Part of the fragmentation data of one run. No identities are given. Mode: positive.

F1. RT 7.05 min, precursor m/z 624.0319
strong (>30%): 622.0297
medium (5-30%): 540.0050
weak (<5%): 477.9878

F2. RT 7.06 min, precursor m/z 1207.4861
strong (>30%): 120.0795 129.1020 136.0740 159.0907 204.0877 216.0942 244.0908 275.1708 325.1884 357.1375 760.3864
medium (5-30%): 130.0660 181.0931 190.0762 226.1189 226.1511 284.1236 297.1588 319.1876 328.1146 340.1936 471.2393 657.0936 729.3861 775.9208 859.1517 859.4577 897.4924

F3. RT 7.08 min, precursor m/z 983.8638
strong (>30%): 120.0802 129.1026 136.0760 159.0907
medium (5-30%): 110.0701 121.0846 132.0790 155.0831 169.1328 173.0905 173.1255 185.0914 185.1622 187.0708 187.1082 193.0967 197.1281 201.1232 204.0832 211.1441 212.1020 213.0853 226.1174 258.1099 301.1556 311.1685 507.7589 603.2845

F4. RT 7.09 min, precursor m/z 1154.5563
strong (>30%): 120.0793 129.1013 136.0766 185.0921 213.0864
medium (5-30%): 110.0720 132.0803 159.0920 173.1281 185.1625 186.0825 189.1241 201.1213 204.0891 211.1465 217.1370 226.1180 227.1007 229.1209 243.1340 266.1524 277.1551 284.1228 327.1718 328.1926 357.1924 383.1984 614.2886

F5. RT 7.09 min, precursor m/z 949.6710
strong (>30%): 120.0804 129.1019 130.0637 136.0751 155.0820 159.0919 185.0919
medium (5-30%): 110.0721 119.0482 132.0795 157.0945 173.1281 185.1629 186.0878 187.1053 199.1037 201.1232 209.0910 213.0842 213.1605 215.0996 226.1573 228.1329 229.1163 242.1864 243.1317 261.1577 329.1753

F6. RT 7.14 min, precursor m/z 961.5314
strong (>30%): 120.0815 129.1023 136.0747 138.0566 159.0907 173.1274 183.1498 199.1795 212.1004 213.1550 226.1184 240.1312 243.1353 249.1209 261.1243 262.1333
medium (5-30%): 130.1026 159.0560 183.1120 187.1067 201.1200 216.0921 283.1444 300.1592 315.1732 372.1529 455.1952 914.4310

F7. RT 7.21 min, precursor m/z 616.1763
strong (>30%): 616.1740
medium (5-30%): 303.1425 498.1490 541.2708 557.1627 558.0184 558.1628 559.1569
weak (<5%): 104.0521 159.0712 165.1067 175.0734 189.1674 231.1581 240.0424 248.8872 255.2049 262.1486 294.1803 303.9910 312.0441 354.9863 367.9636 428.7219 513.7032 514.2215 525.1739 614.1852

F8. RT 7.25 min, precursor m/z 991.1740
strong (>30%): 102.0555 104.0546 110.0702 120.0798 129.1024 130.0640 132.0798 136.0759 159.0914 183.1466 186.0904 215.1374 256.1275 258.1265 341.2189 618.0145 769.3360
medium (5-30%): 101.0726 187.1132 199.1047 216.0907 244.1806 302.1038 310.2157 411.2345 468.3039 777.3331 840.5966

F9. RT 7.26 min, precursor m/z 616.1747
strong (>30%): 557.1621 616.1753
medium (5-30%): 558.1638 614.1810
weak (<5%): 498.1456 543.1481 555.1660 559.1668

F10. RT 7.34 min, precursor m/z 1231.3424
strong (>30%): 571.1784 615.1666 616.1719
medium (5-30%): 120.0804 126.0515 129.0999 130.0486 183.1495 202.1262 215.1450 226.0819 274.0857 298.1551 357.1732 443.2582 498.1491 499.1545 572.1788 597.1605 613.1715 617.1768 622.0347 1231.3434
weak (<5%): 169.1315 204.0855 501.2685 557.1884 599.1641

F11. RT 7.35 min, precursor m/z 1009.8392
strong (>30%): 120.0805 129.1023 136.0758 183.1484 204.1324 211.1438 242.1500 244.0912 284.1971 314.1151 315.1291 326.1698 616.1752 794.4022 907.4842
medium (5-30%): 110.0702 129.0634 171.1131 173.0740 185.1296 201.1210 217.0646 286.1237 388.2540 426.2653 428.2103 429.1784 525.2674

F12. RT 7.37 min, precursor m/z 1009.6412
strong (>30%): 120.0805 129.1017 136.0757 183.1490 204.1343 221.1271 244.0931 314.1159 315.1291 326.1683 454.2297 794.4029 907.4827
medium (5-30%): 114.0530 157.1335 171.1115 201.1234 217.0652 242.1470 284.1944 313.1859 317.2161 407.1534 429.1808 525.2672 616.1720 631.3397 795.4133

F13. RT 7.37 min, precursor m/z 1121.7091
strong (>30%): 120.0809 129.1018 136.0757 183.1490 185.1297 204.1348 211.1437 217.0626 244.0910 284.1954 286.1217 314.1168 315.1259 326.1694 428.2118 454.2278 525.2641 628.2704 631.3407 741.3242 794.4020 795.3984 907.4861 908.4857 1020.5721 1021.5675 1091.6116
medium (5-30%): 388.2550

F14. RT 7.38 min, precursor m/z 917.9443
strong (>30%): 120.0798 129.1018 136.0749 157.1331 183.1484 242.1491 244.0914 284.1959 315.1279 326.1687 794.3989
medium (5-30%): 101.0700 110.0712 133.0600 143.1159 171.1128 185.1283 199.1794 204.1334 211.1438 217.0636 234.1275 313.1873 428.2104 525.2666 616.1774 631.3363 795.4064

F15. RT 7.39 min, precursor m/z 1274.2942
strong (>30%): 110.0687 129.1020 136.0755 183.1472 204.1335 239.1011 244.0953 314.1147 315.1304 326.1694 427.2065 454.2246 525.2627 571.1777 615.1702 616.1754 617.1819 631.3385 741.3274 794.4017 908.4780 1020.5656 1231.3413
medium (5-30%): 120.0811 173.0764 284.1962 293.1099 1232.3329

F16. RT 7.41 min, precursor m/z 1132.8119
strong (>30%): 120.0797 129.1017 136.0762 183.1475 185.1275 204.1342 314.1170 317.2226 326.1721 327.1701 454.2254 794.4040
medium (5-30%): 130.1044 141.0649 143.1165 159.0918 199.1817 211.1439 235.1400 242.1465 343.1930 383.1978 407.1495 478.2012 591.2822 616.1771 907.4899 1091.6152

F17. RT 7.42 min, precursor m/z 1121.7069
strong (>30%): 120.0800 129.1016 136.0748 183.1488 204.1347 244.0930 284.1982 314.1164 315.1283 326.1701 794.4042 795.4067 907.4878
medium (5-30%): 156.0486 157.1330 201.1213 211.1432 242.1505 313.1849 327.1723 428.2107 454.2303 525.2733 631.3360 741.3250 908.4844 1020.5710 1091.6111

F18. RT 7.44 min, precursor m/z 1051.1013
strong (>30%): 120.0786 129.1019 136.0768 200.1022 201.1222 240.1305 243.1453 244.0930 257.1200 258.1048 429.2034 479.2957 652.3320 652.6693 675.6754 912.9696 977.4899
medium (5-30%): 110.0699 169.0959 294.1797 386.2019 399.2036 441.2309 616.1709 676.3441 737.7094 827.4515 978.0198

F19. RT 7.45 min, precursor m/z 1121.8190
strong (>30%): 110.0720 120.0803 129.1023 136.0753 183.1478 185.1291 204.1331 211.1426 242.1491 244.0912 284.1946 314.1144 315.1281 326.1697 327.1719 454.2267 478.1905 525.2650 631.3397 741.3180 794.4050 907.4812 1020.5700 1091.6149 1092.6080
medium (5-30%): 173.0740 201.0686 795.4026

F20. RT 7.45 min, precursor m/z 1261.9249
strong (>30%): 120.0804 129.1033 204.1318 314.1149 315.1266 326.1701 454.2301 525.2636 542.2274 631.3399 741.3211 794.4000 907.4917 1020.5711
medium (5-30%): 136.0755 183.1485 242.1465 244.0935 316.1246 317.2198 388.2512 399.2075 426.2656 428.2045 517.2944 559.2456 795.4062 908.4876

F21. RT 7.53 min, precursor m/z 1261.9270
strong (>30%): 120.0802 129.1019 136.0755 183.1472 315.1265 326.1696 454.2268 741.3253 794.3991 795.3988 1020.5690 1091.5950
medium (5-30%): 173.1284 201.1220 204.1341 213.0849 242.1857 287.1310 314.1174 330.1776 388.2583 557.2369 592.2722 631.3357 742.3331 907.4851 908.4916 1206.6899

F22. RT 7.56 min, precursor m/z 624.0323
strong (>30%): 622.0292
medium (5-30%): 477.9884 540.0045
weak (<5%): 558.0159

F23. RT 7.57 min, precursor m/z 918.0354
strong (>30%): 120.0805 129.1022 136.0755 244.0976 315.1314
medium (5-30%): 110.0713 130.0636 130.1044 155.0820 159.0930 183.1496 197.1272 201.0727 221.1266 228.1337 242.1850 243.1511 249.1266 314.1155 318.1783 328.1586 330.1800 429.1821 631.3391 738.4883 775.3987 794.3995 907.4832

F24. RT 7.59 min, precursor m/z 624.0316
strong (>30%): 622.0285
medium (5-30%): 477.9883 540.0049

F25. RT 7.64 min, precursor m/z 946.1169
strong (>30%): 120.0803 129.1019
medium (5-30%): 104.0529 136.0750 160.0788 161.0747 171.1105 189.0681 197.1283 213.0859 217.0813 219.1490 229.1168 231.0970 233.0950 235.1081 243.1341 247.1425 261.1584 302.1511 317.2163 320.1115 332.1225 343.1584 344.1287 364.1479 919.4900 919.9887

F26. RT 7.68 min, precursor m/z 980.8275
strong (>30%): 110.0707 120.0813 129.1032 136.0749 137.0805 159.0913 183.1495 215.1359 227.1004 228.1347 261.1266 288.1286 487.3230
medium (5-30%): 102.0603 115.0837 131.0865 155.0797 167.0814 184.0976 185.0997 185.1680 225.1226 231.1122 246.1370 248.1500 255.1464 329.1460 332.1473

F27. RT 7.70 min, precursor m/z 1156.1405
strong (>30%): 110.0716 120.0804 129.1021 183.1111 213.0870 215.0841 215.1386 235.1049 243.1335 343.1596 344.1256 344.1837 362.1372 370.2096 416.1942 475.2216 604.2638 678.3160 1092.5927
medium (5-30%): 173.0959 205.1001 231.0980 233.0943 302.1371 364.1502 389.2107 758.3409 776.3436

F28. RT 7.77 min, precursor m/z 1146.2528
strong (>30%): 120.0805 255.0974 273.1081 358.1947 386.1914 515.2310 598.2700 669.3058
medium (5-30%): 129.1024 173.0908 215.1391 243.1337 247.1425 256.0996 302.1506 364.1504 387.1940 388.2553 516.2354 616.2823 670.3083 687.3169 688.3159 919.4802 1042.5529 1043.0530 1043.5542 1092.5842

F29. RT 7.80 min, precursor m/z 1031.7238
strong (>30%): 120.0799 129.1017 215.1392 255.0968 273.1082 302.1478 386.1908 515.2328 598.2687 669.3096
medium (5-30%): 102.0552 126.0543 145.0974 173.0904 189.0689 217.1365 219.1492 235.1074 243.1334 247.1446 256.1004 284.1222 320.1088 358.1945 388.2503 616.2778 919.4849 919.9863

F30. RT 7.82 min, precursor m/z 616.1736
strong (>30%): 557.1626 616.1741
medium (5-30%): 290.9129 353.9474 434.8136 466.4603 475.9897 544.1544 556.1788 558.1650 614.1827
weak (<5%): 112.0468 118.9418 186.9662 212.1136 216.1275 258.1090 296.9414 310.9525 350.9529 376.4499 437.1926 498.1453 499.1535 558.0115 559.1615 559.9503 598.1827

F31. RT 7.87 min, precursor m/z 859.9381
strong (>30%): 120.0801 129.1012 219.1486 255.0970 273.1088
medium (5-30%): 102.0550 121.0833 136.0762 147.1131 159.0905 187.1069 189.0712 201.1228 213.0864 215.1377 217.0820 233.1622 235.1073 240.1357 242.1496 243.1347 247.1432 256.1022 302.1489 358.1965 386.1907 388.2513 793.4299

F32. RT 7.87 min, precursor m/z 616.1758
strong (>30%): 557.1624 616.1744
medium (5-30%): 137.0240 169.1358 178.9716 227.1201 250.9927 340.1930 367.9254 415.6968 437.7450 497.6079 498.1555 499.1503 522.7896 540.0019 541.7471 548.8815 558.1635 559.1760 614.1768
weak (<5%): 125.9891 184.0679 269.1301 301.1833 398.3415 446.4802 545.4176

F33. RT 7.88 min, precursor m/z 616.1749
strong (>30%): 557.1612 558.1655 616.1736
medium (5-30%): 227.1022 267.2388 370.3123 421.7574 484.2370 498.1456 522.9169 555.1710 559.1611 560.7787 614.1703
weak (<5%): 193.0060 195.1077 245.0045 289.0581 333.8037 385.7826 401.2628 426.0136 466.7955 499.1483 499.6853 529.2085 544.1536 614.0876

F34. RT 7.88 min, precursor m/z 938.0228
strong (>30%): 120.0803 129.1018 255.0979 273.1053 386.1908 515.2360
medium (5-30%): 102.0542 126.0547 130.0646 136.0766 145.0978 159.0894 173.0941 185.0935 187.1084 189.0708 217.0835 219.1496 242.1482 243.1329 247.1437 260.1087 358.1934 360.2266 364.1483 598.2620 669.3057 741.3706

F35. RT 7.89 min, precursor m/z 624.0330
strong (>30%): 622.0291
medium (5-30%): 540.0051
weak (<5%): 477.9878 558.0149

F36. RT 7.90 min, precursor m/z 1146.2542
strong (>30%): 104.0539 120.0812 126.0537 255.0963 263.1041 273.1068 358.1950 386.1909 669.3019 670.3121
medium (5-30%): 102.0542 175.0919 197.1270 215.1389 219.1491 247.1457 296.1234 320.1092 346.1373 515.2322 516.2382 516.3472 598.2780 616.2776 687.3137 688.3207 969.0042 1044.0406

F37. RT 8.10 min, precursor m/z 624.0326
strong (>30%): 622.0292
medium (5-30%): 540.0048
weak (<5%): 477.9885 558.0158

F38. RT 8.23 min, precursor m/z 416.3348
strong (>30%): 133.0671 416.3354
medium (5-30%): 97.1036 117.0696 119.0979 121.9786 125.0915 126.9682 134.0641 135.0810 136.1179 141.9561 144.1003 145.0509 149.1414 184.0004 203.0130 208.1459 208.9468 234.8810 236.9326 240.0638 299.1685 316.8997 329.1566 329.8350 357.2742 412.8362

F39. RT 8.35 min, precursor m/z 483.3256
strong (>30%): 104.1058 184.0731
medium (5-30%): 124.9997 185.0765 258.1091 464.3144
weak (<5%): 92.0451 186.0763 299.2561 300.2601 338.2708

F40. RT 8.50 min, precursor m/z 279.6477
strong (>30%): 104.1070 112.9904 124.9996 136.9311 162.9463 180.9570 184.0742
medium (5-30%): 118.9197 120.9337 131.0007 139.0314 153.0233 154.9415 154.9971 163.0129 166.0630 172.9531 173.9232 181.0283 185.9055 188.9238 192.9583 195.9452 198.9677 210.9671 216.9781 226.9478 240.1000

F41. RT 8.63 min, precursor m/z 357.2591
strong (>30%): 357.2603
medium (5-30%): 206.9419 355.2394
weak (<5%): 114.0398 123.0126 133.1038 138.9292 148.0790 166.0222 181.0999 184.0779 190.9238 210.9745 215.9551 240.0761 256.1201 266.9366 267.2419 272.9194 294.8864 294.9819 295.2380 300.9108 304.8822 336.9596 339.2257 341.1725 341.1982

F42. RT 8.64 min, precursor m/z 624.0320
strong (>30%): 622.0291
medium (5-30%): 540.0058
weak (<5%): 477.9879

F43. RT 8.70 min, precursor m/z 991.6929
strong (>30%): 496.3512
medium (5-30%): 104.1093 184.0776 478.3388 497.3537 991.6918

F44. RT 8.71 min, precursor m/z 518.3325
strong (>30%): 459.2573
medium (5-30%): 104.1087 146.9850 313.2798 460.2604 518.3304
weak (<5%): 314.2823 461.2620

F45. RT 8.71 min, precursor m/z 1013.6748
strong (>30%): 459.2580 518.3316 519.3350
medium (5-30%): 104.1093 184.0760 460.2603 496.3486 520.3369 1013.6732

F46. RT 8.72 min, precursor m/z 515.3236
strong (>30%): 104.1087 459.2572
medium (5-30%): 146.9847 313.2798 460.2597 478.3376

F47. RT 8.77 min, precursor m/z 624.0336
strong (>30%): 622.0289
medium (5-30%): 540.0045
weak (<5%): 477.9885

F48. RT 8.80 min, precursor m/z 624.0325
strong (>30%): 622.0289
medium (5-30%): 477.9872 540.0045
weak (<5%): 558.0154

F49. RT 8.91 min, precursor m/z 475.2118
strong (>30%): 339.2872
medium (5-30%): 95.0811 97.0665 97.1017 110.0382 135.1250 163.1459 167.1538 168.0416 195.9465 199.0114 210.9697 251.8911 255.0050 260.0770 263.8669 265.2582 277.0894 284.2978 307.0521 308.1398 308.2922 321.2076 340.2896 345.0831 373.9091 389.1555 457.1998

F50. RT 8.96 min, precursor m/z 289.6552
strong (>30%): 124.9982 184.0717 237.9899 256.0014
medium (5-30%): 102.0894 104.1054 130.9974 164.9897 166.0579 170.9128 181.0222 188.9237 196.9279 199.9352 201.9318 206.9216 214.9384 222.9409 223.9965 225.9911 240.0961 242.0035 252.9521 254.9509 259.0039 269.0038 274.0113 284.0172

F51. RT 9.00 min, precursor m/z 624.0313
strong (>30%): 622.0287
medium (5-30%): 540.0047
weak (<5%): 477.9883

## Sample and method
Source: Homo sapiens
Mass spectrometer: maXis
Study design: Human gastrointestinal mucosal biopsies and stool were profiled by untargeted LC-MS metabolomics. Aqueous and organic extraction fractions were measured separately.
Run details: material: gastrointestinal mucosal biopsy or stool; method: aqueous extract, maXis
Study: Human dataset
Repository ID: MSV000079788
